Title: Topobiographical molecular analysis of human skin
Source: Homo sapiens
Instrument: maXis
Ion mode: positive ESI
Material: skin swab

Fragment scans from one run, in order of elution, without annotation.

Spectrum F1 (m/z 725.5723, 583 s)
peak 115.1114 81
peak 118.0946 74
peak 173.1527 95
peak 175.1330 82
peak 233.1806 67
peak 685.4357 177
peak 686.4363 62
peak 714.0284 79
peak 714.5354 95
peak 722.3115 71
peak 722.5499 911
peak 723.0555 999
peak 723.5543 686
peak 724.0594 155

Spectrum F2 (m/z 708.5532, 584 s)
peak 327.0781 468
peak 328.0750 161
peak 365.1367 346
peak 383.1388 699
peak 384.1518 133
peak 439.2021 660
peak 440.2054 300
peak 441.2103 140
peak 495.2667 241
peak 496.2672 157
peak 607.3862 171
peak 663.4523 999
peak 664.4542 409
peak 665.4623 147

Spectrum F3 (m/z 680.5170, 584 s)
peak 173.1582 131
peak 251.0429 143
peak 266.2259 100
peak 327.0788 278
peak 337.1035 274
peak 365.1381 359
peak 383.1401 532
peak 384.1391 127
peak 439.2021 594
peak 440.2071 204
peak 495.2641 259
peak 496.2621 208
peak 663.4539 999
peak 664.4565 829

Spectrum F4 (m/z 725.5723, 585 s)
peak 115.1106 90
peak 117.0912 58
peak 173.1547 100
peak 233.1755 68
peak 685.4355 85
peak 686.4361 50
peak 714.0441 62
peak 714.5399 54
peak 722.5493 999
peak 723.0530 865
peak 723.5569 406
peak 724.0578 137

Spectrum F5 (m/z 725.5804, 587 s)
peak 115.1104 85
peak 117.0921 50
peak 173.1531 207
peak 233.1763 72
peak 269.7173 50
peak 365.7873 53
peak 714.0410 106
peak 714.5333 114
peak 722.3322 58
peak 722.5520 880
peak 723.0523 999
peak 723.1874 56
peak 723.5560 498
peak 724.0549 153

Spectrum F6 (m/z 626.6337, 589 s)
peak 112.1036 156
peak 175.1314 177
peak 223.1516 190
peak 243.1775 177
peak 265.0468 190
peak 273.2070 163
peak 306.2770 333
peak 308.2967 598
peak 309.6896 163
peak 319.3091 734
peak 321.3274 999
peak 322.3293 387
peak 343.2373 170
peak 492.8295 163

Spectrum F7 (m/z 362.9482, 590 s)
peak 105.0344 411
peak 106.0371 382
peak 107.9641 353
peak 135.0485 279
peak 150.9745 309
peak 158.9645 735
peak 158.9881 397
peak 163.0760 999
peak 164.0771 543
peak 226.9514 573
peak 243.1004 382
peak 277.9331 309

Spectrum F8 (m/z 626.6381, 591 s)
peak 111.1207 165
peak 177.1104 331
peak 194.1578 158
peak 281.2432 158
peak 306.2788 241
peak 307.2805 227
peak 308.2966 737
peak 309.2955 317
peak 319.3122 648
peak 320.3090 331
peak 321.3244 999
peak 322.3278 186
peak 405.8419 234
peak 421.9026 310

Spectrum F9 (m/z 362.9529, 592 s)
peak 105.0323 579
peak 106.0351 999
peak 151.1017 605
peak 158.9622 710
peak 163.0742 579
peak 164.0811 605
peak 165.0804 683
peak 193.0817 526
peak 226.9537 762
peak 278.0527 683
peak 361.2169 342
peak 361.3693 526
